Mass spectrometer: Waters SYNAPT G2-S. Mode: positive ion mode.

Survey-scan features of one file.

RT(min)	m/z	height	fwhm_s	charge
10.46	271.188	8.4e2	253	-
10.46	215.090	8.2e2	246	-
10.46	524.862	5.9e2	16	-
10.46	270.978	5.3e2	99	-
10.46	291.157	3.2e2	119	-
10.46	126.087	3.0e2	64	-
10.46	277.178	3.0e2	67	-
10.46	192.139	2.9e2	86	-
10.46	153.103	2.7e2	171	-
10.46	338.107	2.4e2	59	-
10.46	361.246	2.3e2	55	-
10.46	156.987	2.3e2	52	-
10.46	178.160	2.1e2	60	-
10.46	145.104	1.9e2	39	-
10.54	378.900	9.2e2	72	-
10.54	187.094	7.9e2	87	-
10.54	446.887	6.7e2	75	-
10.54	702.863	5.9e2	39	-
10.54	175.133	5.5e2	103	-
10.54	498.897	4.2e2	31	-
10.54	263.160	3.1e2	87	-
10.54	592.812	2.7e2	49	-
10.54	473.345	2.4e2	28	-
10.54	253.142	1.9e2	39	-
10.59	243.121	1.1e3	258	-
10.59	624.844	4.6e2	67	-
10.59	258.279	4.0e2	111	-
10.59	191.130	3.6e2	88	-
10.59	181.096	3.2e2	43	-
10.59	828.806	3.0e2	83	-
10.59	524.829	2.9e2	44	-
10.59	405.173	1.6e2	24	-
10.67	164.144	3.9e2	59	-
10.67	178.134	3.3e2	91	-
10.67	488.869	2.9e2	31	-
10.67	231.146	2.6e2	52	-
10.67	206.191	2.5e2	43	-
10.67	718.832	1.9e2	20	-
10.67	161.109	1.9e2	39	-
10.73	429.240	4.1e2	106	-
10.73	611.186	2.7e2	79	-
10.73	164.108	2.2e2	55	-
10.73	787.588	1.4e2	28	-
10.78	553.381	1.5e3	15	-
10.78	249.049	1.6e2	39	-
10.78	685.437	1.5e2	36	-
10.78	177.012	1.2e2	24	-
10.86	317.118	4.8e2	39	-
10.86	229.104	3.7e2	122	-
10.86	221.163	3.3e2	70	-
10.86	174.103	2.1e2	44	-
10.86	122.072	2.0e2	15	-
10.86	153.064	1.7e2	39	-
10.86	286.207	1.6e2	44	-
10.92	692.834	3.7e2	118	-
10.92	175.130	3.3e2	23	-
10.92	152.082	3.1e2	51	-
10.92	745.596	3.1e2	59	-
10.92	189.053	2.2e2	43	-
10.92	192.174	1.8e2	32	-
10.92	387.273	1.4e2	23	-
11.00	582.400	1.3e3	13	-
11.00	152.119	6.5e2	182	-
11.00	245.137	4.6e2	59	-
11.00	436.858	3.9e2	199	-
11.00	135.093	3.6e2	68	-
11.00	650.847	2.9e2	91	-
11.00	130.160	2.9e2	96	-
11.00	188.129	2.7e2	31	-
11.00	123.101	2.6e2	36	-
11.00	336.836	2.5e2	47	-
11.00	207.124	2.5e2	91	-
11.00	299.148	2.0e2	36	-
11.00	345.187	2.0e2	28	-
11.00	126.066	1.8e2	20	-
11.00	284.334	1.4e2	31	-
11.05	446.887	5.7e2	44	-
11.05	771.608	3.2e2	99	1
11.05	299.182	2.4e2	158	-
11.05	267.158	2.0e2	31	-
11.13	130.066	4.8e2	67	-
11.13	488.873	3.7e2	80	-
11.13	277.105	3.3e2	32	-
11.13	227.126	3.2e2	219	-
11.13	746.597	2.5e2	47	-
11.13	786.823	2.2e2	32	-
11.13	371.162	1.8e2	59	-
11.13	351.253	1.6e2	47	-
11.19	420.884	8.2e2	199	-
11.19	141.104	1.4e2	36	-
11.25	457.272	1.1e3	23	1
11.25	566.891	4.4e2	52	-
11.25	307.189	3.5e2	39	-
11.25	343.172	3.0e2	75	-
11.25	206.190	2.8e2	80	-
11.25	180.103	2.7e2	75	-
11.25	184.112	2.5e2	47	-
11.25	166.134	2.1e2	28	-
11.25	249.111	2.0e2	32	-
11.25	273.133	1.9e2	36	-
11.25	319.224	1.8e2	63	-
11.25	422.237	1.5e2	36	-
11.32	611.422	1.3e3	13	-
11.32	213.146	1.0e3	43	-
11.32	106.951	6.9e2	183	-
11.32	375.215	4.2e2	20	-
11.32	336.127	3.7e2	28	-
11.32	191.129	2.2e2	67	-
11.32	170.154	1.5e2	55	-
11.38	352.897	1.3e3	174	-
11.38	135.003	9.5e2	250	-
11.38	166.109	3.5e2	130	-
11.38	103.076	3.4e2	71	-
11.38	190.097	3.2e2	103	-
11.38	156.081	3.1e2	44	-
11.38	312.258	3.1e2	52	-
11.38	614.819	3.0e2	49	-
11.38	199.094	2.8e2	83	-
11.38	229.068	2.7e2	20	-
11.38	556.863	2.6e2	91	-
11.38	138.055	2.6e2	52	-
11.38	232.169	2.4e2	99	-
11.38	231.085	2.2e2	32	-
11.38	214.111	2.0e2	24	-
11.38	573.850	1.8e2	32	-
11.38	708.804	1.7e2	59	-
11.46	357.147	1.3e3	31	-
11.46	332.331	4.5e2	63	-
11.46	310.912	3.9e2	67	-
11.46	251.122	2.7e2	31	-
11.46	504.844	2.5e2	55	-
11.46	194.131	2.2e2	83	-
11.46	158.154	2.1e2	122	-
11.46	216.151	2.0e2	44	-
11.52	425.134	4.8e2	15	-
11.52	149.108	3.3e2	246	-
11.52	359.205	3.2e2	159	-
11.52	181.096	3.1e2	63	-
11.52	167.093	2.8e2	70	-
11.52	221.164	2.6e2	55	-
11.52	412.853	2.1e2	55	-
11.52	190.109	2.1e2	31	-
11.52	172.112	2.0e2	36	-
11.59	130.066	5.8e2	39	-
11.59	271.114	4.2e2	67	-
11.59	150.977	3.3e2	24	-
11.59	336.129	3.0e2	103	-
11.59	165.103	2.6e2	91	-
11.59	161.108	2.6e2	80	-
11.59	136.076	2.5e2	28	-
11.59	327.251	2.2e2	28	-
11.59	164.105	2.2e2	44	-
11.59	188.119	1.9e2	47	-
11.59	243.084	1.6e2	28	-
11.65	111.092	8.2e2	225	-
11.65	640.443	7.1e2	15	-
11.65	329.232	2.5e2	47	-
11.65	204.124	2.4e2	111	-
11.65	413.321	2.1e2	34	-
11.65	682.808	2.0e2	49	-
11.65	258.900	1.8e2	34	-
11.65	178.096	1.7e2	36	-
11.65	121.077	1.6e2	31	-
11.65	262.134	1.5e2	75	-
11.71	447.901	5.1e2	28	-
11.71	354.284	4.0e2	31	-
11.71	354.894	3.9e2	83	-
11.71	227.954	3.6e2	20	-
11.71	703.543	3.4e2	32	-
11.71	184.112	3.0e2	86	-
11.71	165.139	2.5e2	111	-
11.71	175.034	2.1e2	83	-
11.71	217.130	2.0e2	28	-
11.71	259.128	1.6e2	36	-
11.78	123.092	1.4e3	246	-
11.78	270.978	5.6e2	88	-
11.78	100.077	2.3e2	67	-
11.78	160.087	2.0e2	44	-
11.78	180.066	1.4e2	28	-
11.84	273.096	5.1e2	23	-
11.84	355.154	4.7e2	20	-
11.84	150.092	3.6e2	94	-
11.84	279.192	3.0e2	99	-
11.84	640.820	2.9e2	107	-
11.84	284.910	2.3e2	44	-
11.92	139.098	6.0e2	28	-
11.92	148.113	4.5e2	63	-
11.92	134.071	3.6e2	147	-
11.92	310.835	3.1e2	119	-
11.92	345.188	2.3e2	21	-
11.92	280.097	2.3e2	67	-
11.92	257.098	2.0e2	55	-
11.92	275.162	1.8e2	75	-
11.98	250.179	4.7e2	99	-
11.98	151.123	4.5e2	83	-
11.98	138.092	3.7e2	114	-
11.98	287.146	3.5e2	107	-
11.98	779.146	3.3e2	44	1
11.98	164.108	2.9e2	83	-
11.98	556.856	2.3e2	86	-
